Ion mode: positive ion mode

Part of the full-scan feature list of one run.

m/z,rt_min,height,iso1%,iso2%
831.469,18.13,1.6e1,-,-
476.692,18.13,1.5e1,-,-
825.452,18.14,8.1e0,-,-
384.836,18.21,1.7e1,-,-
453.784,18.23,1.7e1,-,-
522.678,18.23,1.2e1,-,-
289.893,18.25,1.4e1,-,-
146.939,18.25,1.0e1,-,-
185.989,18.26,2.0e1,-,-
163.941,18.28,1.8e1,-,-
379.844,18.28,1.6e1,-,-
508.686,18.28,5.1e0,-,-
171.974,18.30,1.0e1,-,-
384.843,18.31,1.7e1,-,-
707.540,18.31,9.1e0,-,-
124.956,18.35,1.6e1,-,-
195.909,18.36,1.5e1,-,-
383.836,18.36,1.5e1,-,-
835.434,18.36,5.1e0,-,-
381.828,18.38,1.6e1,-,-
443.755,18.38,1.6e1,-,-
543.658,18.38,9.6e0,-,-
267.898,18.38,8.6e0,-,-
138.978,18.40,1.8e1,-,-
195.915,18.40,1.1e1,-,-
112.954,18.42,1.8e1,-,-
183.968,18.42,8.4e0,-,-
185.985,18.47,1.4e1,-,-
401.742,18.47,1.2e1,-,-
281.047,18.47,1.2e1,-,-
409.750,18.47,1.1e1,-,-
146.956,18.48,1.0e1,-,-
285.825,18.50,1.4e1,-,-
434.734,18.52,7.1e0,-,-
300.854,18.53,1.9e1,-,-
384.835,18.53,1.7e1,-,-
236.943,18.53,1.0e1,-,-
408.766,18.55,1.0e1,-,-
133.970,18.55,1.0e1,-,-
439.755,18.55,9.1e0,-,-
302.855,18.57,2.1e1,-,-
117.962,18.57,1.9e1,-,-
289.889,18.59,6.9e0,-,-
680.580,18.59,4.1e0,-,-
259.855,18.60,1.6e1,-,-
236.935,18.60,1.1e1,-,-
128.033,18.60,7.1e0,-,-
101.938,18.60,7.0e0,-,-
161.970,18.62,1.7e1,-,-
126.969,18.62,1.4e1,-,-
380.838,18.62,1.3e1,-,-
156.969,18.62,8.5e0,-,-
378.830,18.62,7.1e0,-,-
457.706,18.62,4.1e0,-,-
142.964,18.64,1.9e1,-,-
117.983,18.64,8.1e0,-,-
135.946,18.65,7.1e0,-,-
263.883,18.67,8.4e0,-,-
304.853,18.69,1.6e1,-,-
341.815,18.69,1.2e1,-,-
618.607,18.69,6.1e0,-,-
281.053,18.70,1.7e1,-,-
124.959,18.70,8.1e0,-,-
519.699,18.72,8.1e0,-,-
159.968,18.74,1.7e1,-,-
381.830,18.74,8.1e0,-,-
110.978,18.76,8.0e0,-,-
236.931,18.76,4.5e0,-,-
299.882,18.77,7.5e0,-,-
101.937,18.79,5.1e0,-,-
208.940,18.79,3.0e0,-,-
413.760,18.81,8.6e0,-,-
179.072,18.81,6.1e0,-,-
147.952,18.82,1.9e1,-,-
303.864,18.82,1.5e1,-,-
118.945,18.82,7.1e0,-,-
298.078,18.84,8.1e0,-,-
102.961,18.84,8.1e0,-,-
705.546,18.86,5.1e0,-,-
195.913,18.87,1.0e1,-,-
403.758,18.87,7.3e0,-,-
377.837,18.87,5.7e0,-,-
112.956,18.89,9.1e0,-,-
159.965,18.91,1.8e1,-,-
125.967,18.91,1.7e1,-,-
291.819,18.91,1.4e1,-,-
185.992,18.91,1.3e1,-,-
332.852,18.91,7.1e0,-,-
336.820,18.91,6.1e0,-,-
387.837,18.91,4.7e0,-,-
101.095,18.91,3.1e0,-,-
410.770,18.93,1.2e1,-,-
108.962,18.93,8.1e0,-,-
298.854,18.93,8.1e0,-,-
151.079,18.93,3.0e0,-,-
142.958,18.94,1.3e1,-,-
118.940,18.94,8.1e0,-,-
304.855,18.96,1.3e1,-,-
419.881,18.96,5.1e0,-,-
110.973,18.98,7.2e0,-,-
685.594,18.98,4.1e0,-,-
144.959,18.99,1.2e1,-,-
255.848,18.99,3.0e0,-,-
126.969,19.01,1.2e1,-,-
105.963,19.01,6.1e0,-,-
398.749,19.01,5.1e0,-,-
338.805,19.01,4.1e0,-,-
116.956,19.03,1.2e1,-,-
288.823,19.03,1.2e1,-,-
552.645,19.03,7.1e0,-,-
294.858,19.04,1.1e1,-,-
297.088,19.06,2.0e1,-,-
135.944,19.06,1.5e1,-,-
383.843,19.06,1.0e1,-,-
124.960,19.06,9.1e0,-,-
872.409,19.06,3.0e0,-,-
300.860,19.08,1.2e1,-,-
408.785,19.08,9.1e0,-,-
244.890,19.08,8.1e0,-,-
489.750,19.08,5.1e0,-,-
419.888,19.08,4.1e0,-,-
382.835,19.10,1.0e1,-,-
430.734,19.10,8.1e0,-,-
265.866,19.11,1.5e1,-,-
230.867,19.11,4.1e0,-,-
297.864,19.15,6.1e0,-,-
281.057,19.16,1.4e1,-,-
408.764,19.16,9.1e0,-,-
183.960,19.18,7.3e0,-,-
118.945,19.20,6.1e0,-,-
223.062,19.21,1.4e1,-,-
135.942,19.21,1.3e1,-,-
409.742,19.23,8.1e0,-,-
144.963,19.25,1.5e1,-,-
223.068,19.28,1.2e1,-,-
337.828,19.28,6.4e0,-,-
195.912,19.30,1.3e1,-,-
291.899,19.30,6.1e0,-,-
125.966,19.32,1.4e1,-,-
435.753,19.33,7.1e0,-,-
156.969,19.33,6.1e0,-,-
126.964,19.37,9.0e0,-,-
146.953,19.38,1.6e1,-,-
100.957,19.38,1.1e1,-,-
149.954,19.38,7.1e0,-,-
178.986,19.42,6.8e0,-,-
